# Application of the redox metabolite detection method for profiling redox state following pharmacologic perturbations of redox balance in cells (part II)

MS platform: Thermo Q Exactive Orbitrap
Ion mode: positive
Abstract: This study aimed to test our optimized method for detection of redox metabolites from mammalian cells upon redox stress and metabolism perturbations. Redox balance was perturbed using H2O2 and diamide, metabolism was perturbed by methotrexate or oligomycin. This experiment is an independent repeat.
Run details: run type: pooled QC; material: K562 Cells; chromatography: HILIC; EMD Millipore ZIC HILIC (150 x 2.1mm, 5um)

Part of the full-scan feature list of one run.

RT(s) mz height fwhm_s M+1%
570 234.077 3.0e5 6 -
570 228.232 2.7e5 41 -
570 371.042 2.4e5 11 -
570 118.079 2.2e5 17 -
570 206.066 1.4e5 9 -
570 179.107 1.4e5 11 -
570 120.044 1.4e5 9 -
570 228.196 1.2e5 9 -
572 136.062 8.0e5 15 -
572 384.115 5.3e5 6 -
572 238.045 4.4e5 9 -
572 149.064 3.2e5 6 -
572 339.264 2.0e5 13 -
572 158.096 2.0e5 15 -
572 123.040 1.7e5 9 -
572 284.197 1.4e5 11 -
577 353.123 6.4e5 9 -
577 198.053 4.8e5 11 -
579 183.734 5.8e5 17 -
579 184.416 5.0e5 24 -
579 80.974 3.2e5 11 -
581 91.784 4.3e5 13 -
583 149.057 8.5e5 6 -
583 367.108 8.5e5 13 -
583 154.074 3.7e5 11 -
585 184.030 5.1e5 15 -
587 871.199 6.0e5 9 -
587 184.039 3.9e5 9 -
590 335.082 7.1e5 13 -
590 184.050 5.8e5 6 -
590 76.458 2.1e5 17 -
592 170.092 3.9e5 45 -
592 76.459 2.9e5 11 -
594 335.091 2.1e5 9 -
594 355.068 1.8e5 9 -
596 116.034 9.5e5 13 -
596 110.071 6.4e5 19 -
596 157.080 5.7e5 15 -
596 274.068 5.2e5 11 -
596 74.024 4.4e5 13 -
596 139.123 4.1e5 15 -
596 165.088 3.4e5 15 -
596 272.999 3.3e5 9 -
596 611.101 2.4e5 9 -
596 205.086 2.1e5 17 -
596 126.266 1.9e5 11 -
598 376.026 6.2e5 17 -
598 401.140 2.9e5 13 -
598 378.070 2.7e5 9 -
598 716.155 2.1e5 13 -
598 664.116 1.9e5 9 -
598 271.103 1.8e5 9 -
598 194.066 1.7e5 9 -
598 157.134 1.7e5 56 -
598 72.081 8.0e4 11 -
600 448.048 7.2e5 13 -
600 129.018 1.6e5 17 -
600 263.049 1.5e5 9 -
600 244.190 1.3e5 9 -
600 79.021 1.1e5 17 -
600 304.248 9.6e4 9 -
602 522.136 7.0e5 11 -
602 760.584 3.3e5 32 -
602 417.090 2.2e5 6 -
602 250.093 2.0e5 11 -
602 192.032 1.9e5 13 -
602 122.096 1.3e5 13 -
602 79.566 9.5e4 9 -
602 74.060 7.5e4 9 -
605 310.113 4.8e5 13 -
605 927.140 3.9e5 9 -
605 639.072 3.8e5 13 -
605 113.107 2.9e5 52 -
605 123.040 2.8e5 41 -
605 275.052 2.7e5 11 -
605 377.098 1.9e5 13 -
605 171.138 1.9e5 534 -
605 544.122 1.8e5 15 -
605 431.073 1.7e5 11 -
605 203.184 7.9e4 11 -
607 216.014 9.2e5 17 -
607 234.025 8.2e5 17 -
607 423.130 7.5e5 13 -
607 194.032 6.6e5 11 -
607 343.112 5.5e5 9 -
607 606.145 4.8e5 11 -
607 845.150 4.5e5 9 -
607 325.102 4.2e5 11 -
607 90.055 4.0e5 15 -
607 656.097 4.0e5 11 -
607 184.141 3.3e5 13 -
607 112.050 2.7e5 17 -
607 867.130 2.2e5 9 -
607 122.995 2.0e5 11 -
607 123.979 1.9e5 11 -
607 321.054 1.9e5 11 -
607 315.058 1.8e5 15 -
607 82.014 1.4e5 39 -
607 448.363 1.4e5 13 -
607 191.164 1.3e5 241 -
607 786.599 1.2e5 11 -
607 536.080 9.4e4 9 -
607 264.040 6.8e4 9 -
609 445.061 8.3e5 13 13
609 195.017 4.1e5 11 -
609 300.084 3.8e5 13 -
609 290.020 3.6e5 13 -
609 146.980 3.3e5 165 -
609 212.057 3.1e5 11 -
609 257.042 3.1e5 17 -
609 325.043 3.0e5 13 -
609 757.088 2.9e5 15 -
609 428.179 2.6e5 13 -
609 405.068 2.3e5 11 -
609 456.148 1.9e5 6 -
609 275.039 1.9e5 13 -
609 367.077 1.7e5 11 -
609 761.587 1.6e5 30 -
609 199.169 1.6e5 539 -
609 572.067 1.6e5 15 -
609 115.070 1.4e5 13 -
609 280.104 1.2e5 19 -
611 324.059 9.6e5 15 -
611 405.009 9.5e5 15 12
611 616.045 5.9e5 13 20
611 422.036 4.8e5 17 -
611 166.071 4.6e5 24 -
611 205.082 4.2e5 13 -
611 168.065 4.1e5 13 -
611 360.150 3.8e5 26 -
611 415.122 3.2e5 11 -
611 625.115 2.6e5 15 -
611 274.092 2.1e5 15 -
611 126.055 1.8e5 17 -
611 296.064 1.6e5 11 -
611 264.047 1.6e5 26 -
611 175.082 1.5e5 11 -
611 292.102 1.5e5 17 -
611 100.112 1.4e5 176 -
611 183.078 1.4e5 222 -
611 826.188 1.2e5 11 -
611 195.088 1.2e5 237 -
611 263.049 1.1e5 17 -
611 184.091 1.1e5 9 -
611 434.335 1.0e5 13 -
611 486.088 9.1e4 11 -
611 152.128 7.4e4 35 -
611 308.065 5.1e4 6 -
613 239.031 5.4e5 15 -
613 144.066 5.0e5 17 -
613 841.105 4.0e5 13 31
613 631.074 1.9e5 11 -
613 791.153 1.9e5 15 -
613 123.044 1.2e5 13 -
613 162.076 1.2e5 24 -
613 510.194 1.2e5 9 -
613 664.116 1.0e5 19 -
613 266.109 1.0e5 9 -
613 758.220 9.9e4 148 -
613 237.996 9.6e4 13 -
613 684.201 9.0e4 45 -
613 150.112 7.4e4 35 -
613 117.091 7.2e4 15 -
615 171.005 3.0e5 13 -
615 342.139 2.2e5 13 -
615 404.023 1.6e5 9 -
615 120.056 1.3e5 526 -
615 863.085 1.2e5 9 -
615 176.066 1.0e5 11 -
615 90.091 1.0e5 32 -
615 297.034 9.8e4 9 -
615 103.956 9.5e4 35 -
615 148.080 7.3e4 19 -
618 630.071 8.9e5 15 -
618 260.053 3.5e5 13 -
618 652.052 2.7e5 9 -
618 262.038 1.8e5 13 -
618 105.104 1.7e5 26 -
618 388.181 1.1e5 13 -
618 106.111 1.1e5 17 -
618 192.987 1.0e5 13 -
618 149.060 9.1e4 33 -
618 637.135 7.5e4 13 -
620 365.105 2.7e5 17 -
620 104.111 2.3e5 19 -
620 191.066 1.9e5 22 -
620 340.267 1.8e5 41 -
620 163.075 1.4e5 241 -
620 122.096 1.3e5 148 -
620 244.190 1.3e5 235 -
620 194.066 1.2e5 13 -
620 167.154 9.7e4 30 -
620 150.027 9.7e4 28 -
620 212.106 8.3e4 13 -
620 213.160 6.7e4 220 -
620 169.122 5.0e4 11 -
620 166.107 5.0e4 11 -
620 409.183 4.9e4 17 -
622 157.080 6.6e5 17 -
622 255.064 6.0e5 13 -
622 110.071 5.3e5 17 -
622 132.066 4.2e5 52 -
622 868.137 2.7e5 17 40
622 374.063 2.3e5 60 -
622 364.121 1.5e5 11 -
622 318.129 1.3e5 13 -
622 250.093 1.2e5 17 -
622 251.185 1.1e5 35 -
622 283.122 1.1e5 30 -
622 340.028 9.2e4 11 -
622 332.331 9.0e4 17 -
622 304.248 8.9e4 30 -
622 476.200 7.7e4 9 -
622 464.373 7.5e4 37 -
622 233.174 7.0e4 9 -
622 258.662 7.0e4 22 -
622 277.046 6.6e4 9 -
622 125.107 6.4e4 33 -
622 759.221 6.1e4 17 -
624 349.054 2.4e5 13 -
624 492.008 1.8e5 28 -
624 372.066 1.8e5 146 -
624 294.054 1.6e5 146 -
624 347.167 1.3e5 11 -
624 204.134 1.1e5 9 -
624 332.999 1.1e5 50 -
624 261.155 1.0e5 13 -
624 297.084 1.0e5 13 -
624 137.046 9.9e4 9 -
624 513.977 9.7e4 17 -
624 452.067 9.6e4 13 -
624 157.074 9.2e4 17 -
624 262.151 8.4e4 11 -
624 367.164 7.7e4 13 -
624 303.177 7.5e4 9 -
624 349.135 7.3e4 9 -
624 576.410 7.2e4 17 -
624 257.153 7.1e4 22 -
624 72.081 7.0e4 20 -
624 464.044 6.5e4 11 -
624 131.162 5.3e4 22 -
624 170.129 5.3e4 15 -
626 232.140 4.1e5 13 -
626 235.092 3.3e5 15 -
626 231.026 2.6e5 13 -
626 278.987 1.7e5 11 -
626 730.236 1.1e5 9 -
626 245.038 1.0e5 11 -
626 249.045 1.0e5 11 -
626 318.202 9.6e4 11 -
626 284.995 9.2e4 11 -
626 139.098 9.1e4 22 -
626 143.040 8.4e4 26 -
626 436.074 8.1e4 11 -
626 198.128 7.2e4 48 -
626 158.081 6.9e4 13 -
626 233.042 6.6e4 13 -
626 235.056 6.5e4 9 -
626 280.162 6.1e4 20 -
626 125.096 5.4e4 13 -
626 247.226 5.2e4 9 -
628 165.088 4.1e5 22 -
628 234.077 3.3e5 20 -
628 142.026 2.2e5 17 -
628 187.071 2.1e5 13 -
628 293.084 1.2e5 9 -
628 255.008 1.2e5 11 -
628 265.097 1.0e5 15 -
628 174.998 9.1e4 11 -
628 261.119 7.4e4 9 -
628 174.128 6.0e4 26 -
628 126.091 5.9e4 9 -
628 177.091 5.5e4 11 -
628 149.117 5.0e4 9 -
631 276.155 2.6e5 11 -
631 268.103 1.6e5 15 -
631 241.048 1.4e5 13 -
631 233.027 1.3e5 17 -
631 164.008 8.7e4 11 -
631 274.990 8.3e4 9 -
631 358.233 6.3e4 13 -
631 139.112 5.3e4 9 -
633 253.008 3.8e5 20 -
633 262.103 3.7e5 35 -
633 287.052 1.2e5 11 -
633 304.032 1.1e5 11 -
633 125.090 8.7e4 39 -
633 248.053 7.4e4 11 -
633 172.170 7.1e4 39 -
633 172.097 5.0e4 17 -
633 252.123 4.8e4 15 -
635 338.076 4.7e5 13 -
635 276.084 2.6e5 9 -
635 97.028 1.5e5 17 -
635 213.016 1.5e5 13 -
635 243.097 1.4e5 15 -
635 450.019 1.2e5 28 -
635 504.964 1.2e5 13 -
635 357.934 8.7e4 11 -
635 253.103 8.3e4 15 -
635 183.102 6.8e4 13 -
635 263.124 5.1e4 9 -
635 116.107 4.9e4 15 -
635 310.113 4.9e4 9 -
637 221.077 3.5e5 19 -
637 144.066 2.6e5 15 -
637 436.866 2.4e5 11 -
637 261.108 2.0e5 13 -
637 230.042 1.6e5 26 -
637 168.066 1.3e5 17 -
637 254.087 1.1e5 19 -
637 358.876 9.7e4 13 -
637 237.108 9.7e4 17 -
637 218.984 8.5e4 83 -
637 293.098 8.3e4 30 -
637 438.855 8.3e4 13 -
637 167.107 7.4e4 15 -
639 438.842 8.5e5 11 -
639 414.884 5.6e5 13 -
639 142.948 5.1e5 15 -
639 138.055 5.0e5 15 -
639 430.862 4.6e5 13 -
639 176.962 3.9e5 17 -
639 460.824 3.9e5 11 -
639 482.997 3.4e5 17 -
639 218.125 3.1e5 15 -
639 500.023 3.1e5 17 20
639 336.894 2.9e5 13 -
639 209.059 2.7e5 15 -
639 288.084 2.5e5 9 -
639 416.873 2.3e5 17 -
639 240.925 1.9e5 11 -
639 212.033 1.8e5 15 -
639 203.007 1.7e5 30 -
639 256.928 1.7e5 15 -
639 145.049 1.5e5 22 -
639 452.844 1.4e5 13 -
639 260.053 1.1e5 15 -
639 528.839 1.0e5 11 -
639 700.918 1.0e5 9 -
639 194.066 9.2e4 22 -
639 602.942 7.9e4 9 -
639 275.934 7.6e4 9 -
639 200.184 7.5e4 20 -
639 204.050 6.8e4 9 -
639 101.060 6.2e4 22 -
639 227.175 5.0e4 17 -
641 245.056 9.6e5 11 -
641 306.094 4.5e5 22 -
641 357.055 3.4e5 11 -
641 475.095 2.7e5 17 -
641 174.040 2.0e5 28 -
641 196.961 1.7e5 11 -
641 278.994 1.4e5 13 -
641 239.148 1.3e5 239 -
641 207.005 1.1e5 15 -
641 402.977 1.0e5 9 -
641 267.038 1.0e5 9 -
641 305.001 8.8e4 11 -
641 160.043 8.3e4 13 -
641 278.063 8.3e4 19 -
641 482.806 7.8e4 9 -
641 249.091 7.5e4 11 -
644 109.028 3.7e5 13 -
644 192.050 2.5e5 41 -
644 271.041 2.3e5 15 -
644 132.102 1.8e5 148 -
644 174.992 1.3e5 237 -
644 260.197 1.1e5 13 -
644 391.284 1.1e5 233 -
644 139.050 8.7e4 222 -
644 151.112 7.4e4 37 -
644 434.334 6.8e4 20 -
644 244.092 6.8e4 11 -
644 177.113 5.8e4 17 -
644 143.107 5.4e4 11 -
644 184.058 5.1e4 9 -
646 98.984 1.0e6 17 -
646 239.139 9.7e5 517 -
646 248.087 7.2e5 19 -
646 184.049 6.9e5 13 -
646 184.082 4.2e5 22 -
646 171.005 3.3e5 13 -
646 240.027 3.0e5 9 -
646 170.058 2.9e5 30 -
646 730.070 2.1e5 9 -
646 194.118 1.8e5 248 -
646 134.027 1.6e5 13 -
646 233.113 1.5e5 9 -
646 192.987 1.3e5 11 -
646 839.877 1.2e5 13 -
646 86.060 1.2e5 19 -
646 233.026 1.2e5 9 -
646 190.071 1.1e5 17 -
646 177.958 1.0e5 28 -
646 219.097 1.0e5 11 -
646 74.060 9.4e4 48 -
646 81.034 9.1e4 9 -
646 187.080 7.7e4 13 -
648 244.079 9.3e5 11 -
